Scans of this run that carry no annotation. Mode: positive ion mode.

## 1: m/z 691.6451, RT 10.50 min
Product m/z      I(rel)
   135.1164          18
   147.1159          27
   148.1200          10
   149.1314          10
   161.1317          36
   162.1348          12
   175.1478          14
   189.1637          11
   203.1784          12
   215.1793          12
   233.2259          14
   243.2107          21
   244.2129          12
   257.2255          12
   259.2422          13
   287.2775          13
   288.2762          13
   369.3533         768
   370.3566         999
   674.5958          28

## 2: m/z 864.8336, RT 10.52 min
Product m/z      I(rel)
   549.4908          89
   551.4995          44
   562.4922          54
   563.5027         226
   564.5098         427
   565.5164         876
   566.5227         250
   567.5260         317
   575.5051          77
   576.5062         289
   577.5159         695
   578.5234         243
   579.5264         332
   589.5198         125
   590.5239         467
   591.5313         999
   592.5415          74
   593.5474         140
   604.5420         128
   605.5444         176
   619.5746          31
   847.7755          71

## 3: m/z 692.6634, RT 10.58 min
Product m/z      I(rel)
   135.1165          18
   147.1169          24
   148.1212          14
   149.1333          11
   161.1328          26
   162.1357          19
   175.1495          11
   233.2288          13
   243.2118          16
   244.2158          20
   258.2290          12
   259.2391          13
   260.2463          14
   288.2787          12
   369.3528         424
   370.3563         999
   371.3600         686
   675.6052          30

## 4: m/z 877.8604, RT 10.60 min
Product m/z      I(rel)
   239.2376          27
   265.2534          64
   266.2569          35
   313.2753          26
   339.2906          29
   340.2944          18
   552.5075          19
   575.5047         200
   576.5082         314
   577.5186         757
   578.5225         999
   579.5345         185
   580.1038          49
   580.5356         264
   602.6132          21
   603.5346         614
   604.5389         900
   605.5568          55
   606.5499         124
   842.7675          25
   860.7812         211
   875.0083          68

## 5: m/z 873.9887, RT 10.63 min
Product m/z      I(rel)
   261.2191         167
   264.2733          94
   369.3505         338
   573.4844         223
   574.4664          89
   575.5005         743
   576.5145         999
   577.5184         269
   578.5040         177
   578.5355         105
   591.5416         551
   599.5082         253
   600.5142         880
   600.5903          76
   601.5309         127
   602.5245         211
   603.5316         249
   616.6263          93
   617.5044         123
   786.5806          93
   855.7407         200
   856.7444         464

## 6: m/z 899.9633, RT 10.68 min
Product m/z      I(rel)
   551.5059         145
   563.4915         287
   565.5197         796
   577.5190         999
   578.5352         279
   591.5075         197
   591.5374         939
   599.5035         189
   600.4935         183
   600.6124         189
   601.4965         170
   601.5252         215
   602.5150         171
   603.5104          76
   604.5475          76
   605.5463         412
   625.5244         116
   626.5291         135
   882.7618          92
   882.7852         122
   882.8788         172
   899.9557         216

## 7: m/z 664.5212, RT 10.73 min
Product m/z      I(rel)
    89.0604          20
   135.1174          37
   203.1820          30
   247.2460          33
   367.3481         141
   369.3541         999
   369.3866          60
   552.3391         185
   608.3998         207
   629.5218          39
   629.5488         299
   646.5351          27
   647.4379         185
   647.5781          53

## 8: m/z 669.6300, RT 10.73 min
Product m/z      I(rel)
   135.1179          15
   136.1207          12
   147.1151          19
   148.1198          22
   149.1295          16
   161.1332          19
   162.1353          26
   175.1465          14
   190.1682          12
   203.1784          13
   204.1824          13
   234.2273          14
   244.2100          19
   259.2397          15
   260.2477          17
   289.2857          12
   369.3510         303
   370.3567         809
   371.3595         999
   372.3624         470
   652.6035          13
   669.6315         647

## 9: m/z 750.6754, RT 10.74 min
Product m/z      I(rel)
    60.0476          50
    60.0531          17
    88.1151          86
   100.1115         125
   102.0935         633
   102.1246         140
   102.1319          27
   247.2415          68
   320.2000          19
   320.2126          39
   369.3506         332
   371.3573          83
   470.4486          47
   733.7249          59
   733.7517          59
   750.6764         999

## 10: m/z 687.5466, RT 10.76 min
Product m/z      I(rel)
   669.7451          33
   687.5533         999

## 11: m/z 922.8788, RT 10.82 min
Product m/z      I(rel)
    88.1143          79
   551.4886           7
   551.5180          12
   577.5196         175
   578.5201          29
   579.5370         170
   580.5345          34
   601.5063           9
   601.5349           7
   605.5530         190
   606.5547          27
   607.5585           8
   607.5875          14
   623.5306           7
   623.5605           9
   649.5169          11
   862.8263          21
   878.8162          30
   878.8622           8
   887.7154          11
   919.8845          11
   922.8741         999

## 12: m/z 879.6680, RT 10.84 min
Product m/z      I(rel)
   265.2519          13
   552.5086          15
   577.5198         492
   578.5228         857
   579.5360         481
   580.5381         860
   605.5516         479
   606.5553         999
   607.5658          14
   608.5695          36
   862.7918          33
   877.0173          23

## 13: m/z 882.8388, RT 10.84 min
Product m/z      I(rel)
   551.5153          10
   552.5068          50
   553.5092          28
   554.5219           9
   577.5235          14
   578.5217          44
   579.5340          62
   579.5723           7
   580.5344         115
   581.5362         100
   582.5328          32
   582.5573          33
   583.5487          49
   600.5120           8
   605.5481          15
   606.5526          50
   607.5670          88
   608.5642         175
   609.5692         141
   626.4802           9
   880.0641           8
   882.8351         999

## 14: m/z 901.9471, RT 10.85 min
Product m/z      I(rel)
   577.5381          46
   578.5359         107
   600.5059         113
   601.5053         230
   601.5343         218
   602.5224         999
   602.6166         127
   602.6470          47
   603.5312         254
   603.5769          44
   604.5380         696
   606.5631          47
   619.5312          67
   619.5856          64
   627.5246          80
   628.5523          93
   866.7943          90
   883.7722         474
   884.7670         156
   884.7949         137
   884.8942          87
   901.9525          57

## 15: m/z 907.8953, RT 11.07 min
Product m/z      I(rel)
   549.4870          14
   550.4927          20
   577.5195          70
   578.5214         140
   579.5408          16
   580.5388          28
   605.5516         513
   606.5562         999
   607.5676         336
   608.5707         630
   633.5813          91
   634.5867         209
   636.6019          22
   890.8294          21
   904.9518          23

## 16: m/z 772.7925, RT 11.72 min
Product m/z      I(rel)
    97.1008          21
   111.1170          29
   125.1316          20
   181.1943          14
   184.0727          16
   279.2303          36
   293.2439          15
   298.2736          26
   347.3712          14
   405.3708          14
   419.3907          16
   461.4471          13
   475.5266         388
   492.5612          40
   517.5031          21
   531.5223          17
   545.5212          13
   571.6244          40
   643.6245          16
   643.6439          17
   755.7651         824
   772.7914         999

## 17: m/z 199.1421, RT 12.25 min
Product m/z      I(rel)
    57.9379         103
    74.0980          58
    74.9397          54
    85.9422         105
    87.0589          50
    98.9623         365
   113.9850          72
   114.0309          63
   115.0511          75
   116.9491         167
   126.9697          58
   129.1004         104
   139.0890          56
   157.0589         145
   157.0972         246
   157.1353         122
   157.9745         860
   158.0113         104
   171.1570          48
   180.9825          64
   181.1226          64
   199.1429         999

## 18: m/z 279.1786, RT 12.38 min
Product m/z      I(rel)
    54.9887          21
    98.9760         843
   121.0285          44
   149.0224         999
   158.0121          11
   158.9962         322
   159.0325         582
   167.0341          26
   171.0347          14
   173.0514          38
   177.0439          15
   201.0461         327
   205.0862          69
   219.0166          11
   219.0542         152
   219.0904         159

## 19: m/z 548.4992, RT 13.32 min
Product m/z      I(rel)
   102.1295          16
   107.0495         155
   149.0597         406
   163.1119          56
   167.0702         201
   205.1224          28
   219.1772          13
   273.1650          30
   418.0229          16
   419.3522         938
   475.4151         999
   489.2500          23
   531.4760         185
   531.5024          30
   548.5048         979

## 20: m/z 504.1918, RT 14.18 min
Product m/z      I(rel)
    85.0304         101
   127.0382          64
   145.0485         258
   163.0606         197
   271.0763          17
   289.0924          29
   325.1117         725
   469.3502         152
   487.1626          60
   504.1954         999

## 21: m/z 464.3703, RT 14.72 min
Product m/z      I(rel)
    73.0506          61
    74.0980         576
    88.1137          34
   147.0674          78
   149.0231          26
   223.0608          86
   223.0730          11
   341.0149         119
   342.0252          26
   343.0169         583
   429.0860          59
   431.0878         394
   447.1187         999
   447.3581          45
   464.3757         918

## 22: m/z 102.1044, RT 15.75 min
Product m/z      I(rel)
    53.0060          11
    57.0732          12
    58.0680         133
    60.0475         999
    60.0838         326
    72.0831          25
    74.0983          84

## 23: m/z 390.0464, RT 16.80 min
Product m/z      I(rel)
   201.1467          54
   203.9570          54
   263.0136         154
   263.2346          31
   264.0171         261
   264.0271         138
   329.8702         103
   329.9587          69
   346.0291         317
   355.0586          36
   355.0757         232
   355.2473         107
   355.2841         999
   373.2728         110
   373.3137         256
   373.3327         110

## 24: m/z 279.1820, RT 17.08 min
Product m/z      I(rel)
    54.9885          25
    98.9761         999
   121.0290          31
   149.0232         646
   158.0117          14
   158.9967         382
   159.0328         688
   167.0343          20
   171.0362          11
   173.0513          25
   177.0423          12
   201.0467         267
   205.0862          57
   219.0182          17
   219.0542         165
   219.0909         160

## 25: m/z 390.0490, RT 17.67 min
Product m/z      I(rel)
   229.1809         380
   264.0213         453
   266.9953         228
   294.9247         240
   307.1749         391
   329.9650          51
   346.0320         623
   349.0599          52
   355.0649         920
   355.2857         999
   373.3127         270

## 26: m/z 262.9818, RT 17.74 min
Product m/z      I(rel)
    82.9987         158
    98.9744           5
   101.0093         161
   101.9516          31
   104.9928         412
   105.0299           6
   142.9776          18
   143.0189          91
   143.0555         283
   161.0659          15
   162.0090          28
   179.0435          11
   179.0786           7
   180.9785          69
   181.0087          10
   203.0336           8
   203.0764         107
   203.1124         179
   221.0936          12
   221.1049          10
   244.9317           5
   262.9822         999

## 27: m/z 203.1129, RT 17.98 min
Product m/z      I(rel)
    60.0471          45
    82.9987         999
    84.9975          38
    98.9745          25
   101.0089         719
   101.9499          47
   101.9722          31
   102.0917         179
   111.0048          46
   125.0269          26
   128.9569          51
   142.9349          43
   143.0195         141
   143.0321          38
   143.0547         833
   143.0749          37
   161.0664          44
   161.0962          35
   162.0016          52
   185.0461          42
   185.1342          51
   203.1109         390

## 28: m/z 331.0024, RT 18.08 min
Product m/z      I(rel)
    80.9762          86
    91.0546         215
    91.0655         110
    92.0608         120
    98.9835         999
    98.9974         159
   149.0230         250
   150.0253          90
   150.9224          44
   174.9959         179
   176.9888         430
   206.0798          51
   210.9518          69
   211.0313          52
   227.0257          72
   253.0007         447
   255.0009          57
   287.1055          61
   313.2791          42
   314.1317          71
   314.1536         244
   331.0049         739

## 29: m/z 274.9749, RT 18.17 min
Product m/z      I(rel)
    98.9762         236
   112.9228          55
   113.9489         127
   131.9587          67
   154.9335         162
   154.9765         182
   155.0033         109
   156.9523          61
   172.9437          62
   174.0102          71
   196.9093          64
   196.9388          80
   214.9519         260
   214.9845          74
   215.0369         155
   215.0534          57
   216.9461         122
   256.9655         999
   257.0230          57
   258.1344          68
   258.1519          60
   258.1700          55

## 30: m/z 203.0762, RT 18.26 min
Product m/z      I(rel)
    60.0468          32
    82.9987         999
    98.9760          14
   101.0092         765
   101.9507          59
   101.9716          17
   102.0913         121
   102.9540          14
   111.0049          34
   125.0266          34
   142.9750          34
   143.0197         152
   143.0554         888
   155.0855          12
   161.0662          29
   161.0947          59
   161.9694          51
   162.0057          23
   185.1303          16
   186.0731          13
   186.1133          36
   203.0777          79

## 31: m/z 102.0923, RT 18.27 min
Product m/z      I(rel)
    58.0672          26
    60.0474         999
    60.0828          70
    74.0989          11
   102.0932         670

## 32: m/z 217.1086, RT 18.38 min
Product m/z      I(rel)
    54.9875          55
    56.9682          26
    71.9506          31
    96.9990          29
    98.9762         999
   111.0410          40
   114.9179         203
   114.9510          29
   129.0695          42
   138.9655          23
   155.0689          94
   155.0797          22
   156.9349          40
   157.0166         450
   157.0947          44
   158.0133          81
   158.9439          56
   158.9911          34
   173.0801          83
   174.9413          49
   200.0909          32
   217.1071         365

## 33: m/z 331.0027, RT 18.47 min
Product m/z      I(rel)
    80.9769         100
    91.0544         195
    92.0584         152
    98.9847         999
   149.0241         272
   150.0255         208
   174.9936         187
   176.9879         468
   205.0869          71
   206.0901         108
   211.0272         165
   211.0645         112
   228.8773          65
   252.9993         420
   254.9922         233
   272.9562         106
   289.9333          58
   312.9258         137
   313.2742          61
   314.1524         213
   314.1792          95
   331.0032         636

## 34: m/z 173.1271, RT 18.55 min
Product m/z      I(rel)
    67.0563          38
    69.9637          51
    71.9405          52
    71.9518          39
    83.0500          28
    86.0631         138
    89.0362         451
    95.0903          60
    98.9789          61
   112.9245         854
   113.9524         282
   114.9170          29
   115.0899          33
   127.9113          35
   128.0886          35
   131.0803         999
   154.9312         295
   154.9410         195
   154.9722          67
   155.0662          76
   156.0828          57
   173.1270         650

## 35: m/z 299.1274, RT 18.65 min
Product m/z      I(rel)
    57.0726          47
    96.9508         166
    98.9737          45
   112.9214          39
   130.9382         863
   136.9194          36
   153.0086          34
   156.1005          32
   178.8715          33
   180.9766          88
   187.0006         999
   194.9261          48
   196.9276          35
   216.9515         123
   236.9245          34
   238.9628          42
   240.9855          44
   243.0618         403
   257.9693          75
   280.9644          35
   282.1537          41
   299.1265         464

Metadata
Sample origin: Homo sapiens
Material: plasma
Dataset: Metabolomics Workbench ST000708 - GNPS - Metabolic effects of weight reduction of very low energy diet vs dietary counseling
